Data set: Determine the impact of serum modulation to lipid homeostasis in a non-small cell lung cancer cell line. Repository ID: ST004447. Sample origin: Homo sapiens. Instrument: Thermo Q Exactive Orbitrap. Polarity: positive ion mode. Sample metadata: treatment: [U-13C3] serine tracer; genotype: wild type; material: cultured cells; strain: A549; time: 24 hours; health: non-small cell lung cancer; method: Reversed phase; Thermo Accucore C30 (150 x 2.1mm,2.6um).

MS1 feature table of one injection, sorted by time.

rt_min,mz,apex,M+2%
26.80,485.112,9.8e4,-
26.80,542.391,9.8e4,-
26.80,758.566,8.5e4,-
26.81,1293.216,1.5e5,-
26.81,1331.080,1.4e5,51
26.82,1340.162,1.6e5,62
26.82,988.944,1.2e5,-
26.82,257.226,1.1e5,-
26.82,804.488,9.4e4,-
26.82,1206.331,9.3e4,-
26.82,984.276,8.5e4,-
26.83,965.850,3.5e5,-
26.83,1347.256,3.0e5,22
26.83,696.666,2.9e5,-
26.83,445.120,2.8e5,-
26.83,1302.208,1.4e5,-
26.83,1292.311,1.0e5,-
26.84,689.562,2.7e5,-
26.84,1088.956,2.5e5,40
26.84,499.366,8.7e4,-
26.85,594.160,2.4e5,-
26.85,512.378,1.0e5,-
26.85,1029.837,8.7e4,-
26.86,966.853,2.3e5,-
26.87,1345.248,4.1e5,-
26.90,1371.264,1.5e5,-
26.90,836.237,9.0e4,-
26.91,1354.369,9.6e4,-
26.93,1012.925,3.8e5,31
26.94,1036.925,3.6e5,-
26.94,725.620,1.2e5,-
26.96,939.834,2.4e5,-
26.97,722.671,1.4e5,-
26.99,940.838,1.2e5,-
27.01,1010.910,2.2e5,-
27.01,1298.174,8.6e4,-
27.02,1293.218,5.1e5,51
27.03,682.649,1.9e5,-
27.04,746.681,6.5e5,16
27.06,1272.157,5.1e5,45
27.06,1250.176,2.0e5,53
27.06,1039.944,1.4e5,-
27.06,1296.229,1.1e5,-
27.06,1132.313,9.4e4,-
27.07,1048.925,1.2e5,-
27.11,1397.280,9.3e4,-
27.12,913.819,1.7e5,-
27.13,778.654,9.5e4,-
27.16,777.652,1.5e5,-
27.17,1000.926,3.1e5,27
27.23,1064.956,1.7e5,-
27.25,974.910,5.3e5,23
27.29,656.633,3.4e5,-
27.30,762.220,9.3e4,-
27.30,661.589,9.1e4,-
27.31,682.649,3.9e5,-
27.37,798.712,4.1e5,22
27.45,287.200,1.3e5,-
27.48,299.079,1.0e5,-
27.48,336.325,8.7e4,-
27.49,1062.941,7.4e5,34
27.49,948.895,2.4e5,-
27.52,949.898,1.9e5,-
27.52,892.869,1.3e5,-
27.56,1019.896,1.4e5,-
27.57,1036.926,6.5e5,-
27.58,460.275,9.1e4,-
27.59,1038.938,2.2e5,-
27.59,656.633,1.6e5,-
27.59,1020.900,1.4e5,-
27.61,922.879,2.0e5,-
27.66,993.881,2.9e5,26
27.67,866.853,2.7e5,23
27.67,1009.855,1.0e5,-
27.69,696.758,1.6e5,-
27.70,1040.958,1.4e5,-
27.70,555.536,1.0e5,-
27.70,910.257,8.6e4,-
27.71,666.657,1.0e5,-
27.71,322.185,8.4e4,-
27.79,303.143,3.2e5,-
27.80,1064.957,3.3e5,42
27.81,701.620,2.3e5,-
27.83,722.680,2.8e5,-
27.84,702.623,1.3e5,-
27.86,1012.924,9.3e4,-
27.88,1039.945,1.7e5,-
27.88,575.560,9.5e4,-
27.89,748.696,5.8e5,16
27.90,967.865,2.4e5,-
27.94,587.311,9.1e4,-
27.95,1090.972,2.2e5,36
27.97,774.711,4.9e5,16
28.00,1028.956,1.2e5,-
28.02,552.485,8.5e4,-
28.04,1064.956,2.0e5,-
28.05,941.850,1.3e5,-
28.06,800.727,3.1e5,20
28.07,1003.945,1.9e5,-
28.12,675.604,2.8e5,-
28.13,1323.264,1.9e5,51
28.20,301.216,9.1e4,-
28.25,951.913,1.1e5,-
28.26,269.189,1.5e5,-
28.27,1002.941,2.7e5,-
28.27,649.631,1.2e5,-
28.31,297.184,1.1e5,-
28.32,1066.972,1.6e5,-
28.32,342.112,8.6e4,-
28.35,976.926,4.2e5,-
28.39,1043.975,1.9e5,-
28.39,978.933,1.1e5,-
28.39,718.385,8.7e4,-
28.42,1042.972,2.8e5,-
28.44,1041.960,1.0e5,-
28.50,950.910,2.7e5,24
28.55,266.159,2.7e5,-
28.59,751.715,1.4e5,-
28.62,750.712,2.9e5,-
28.65,724.790,1.1e5,-
28.66,357.146,1.3e5,-
28.69,1021.911,1.2e5,-
28.80,995.896,2.4e5,32
28.82,729.652,1.1e5,-
28.84,369.351,4.5e5,-
28.87,776.727,5.5e5,17
28.87,303.195,1.1e5,-
28.89,762.217,1.1e5,-
28.91,339.345,6.9e5,-
28.93,969.880,1.3e5,-
28.94,591.225,8.7e4,-
28.98,480.157,4.3e5,-
28.99,836.841,1.1e5,-
29.02,546.528,2.8e5,-
29.02,566.572,9.3e4,-
29.10,760.463,8.8e4,-
29.13,1030.972,9.0e4,-
29.14,380.241,1.9e5,-
29.14,355.368,1.3e5,-
29.14,583.565,9.8e4,-
29.14,439.396,9.0e4,-
29.20,698.680,1.2e5,-
29.22,1004.957,2.3e5,24
29.23,267.171,2.3e5,-
29.23,390.110,9.5e4,-
29.28,730.530,1.3e5,-
29.29,340.348,8.5e4,-
29.39,1021.096,9.1e4,-
29.40,978.940,1.3e5,-
29.41,682.486,9.2e4,-
29.45,389.111,3.8e5,-
29.45,299.200,2.1e5,-
29.48,1044.987,2.2e5,-
29.48,844.224,1.9e5,-
29.48,1187.054,8.6e4,-
29.52,397.237,1.2e5,-
29.57,574.558,2.2e5,-
29.58,778.743,6.0e5,16
29.58,369.351,1.4e5,-
29.58,630.621,1.3e5,-
29.58,1100.274,1.3e5,-
29.58,311.164,1.1e5,-
29.58,752.821,9.2e4,-
29.58,848.514,8.4e4,-
29.59,481.443,5.3e5,-
29.59,232.075,3.0e5,-
29.59,593.568,2.4e5,-
29.59,269.153,1.6e5,-
29.59,269.069,1.2e5,-
29.59,984.274,8.7e4,-
29.62,518.496,1.8e5,-
29.62,588.176,1.2e5,-
29.62,549.415,9.5e4,-
29.62,1354.369,8.8e4,-
29.66,299.164,1.0e5,-
29.68,1164.286,1.1e5,-
29.69,547.531,1.2e5,-
29.69,542.390,8.6e4,-
29.69,330.209,8.6e4,-
29.74,453.238,9.4e4,-
29.77,780.211,2.1e5,-
29.77,658.653,1.0e5,-
29.81,370.354,1.6e5,-
29.84,369.351,5.1e5,-
29.84,757.682,1.7e5,-
29.85,992.957,5.2e5,30
29.93,602.589,1.8e5,-
29.94,283.169,1.1e5,-
29.94,403.232,9.8e4,-
29.94,484.462,8.8e4,-
29.94,255.174,8.6e4,-
29.97,299.061,5.6e5,-
30.05,240.232,1.0e5,-
30.09,1122.274,9.6e4,-
30.10,1292.311,9.7e4,-
30.11,1186.288,1.1e5,-
30.12,285.184,2.4e5,-
30.14,1036.261,1.5e5,-
30.19,464.130,9.3e4,-
30.22,236.113,7.2e5,-
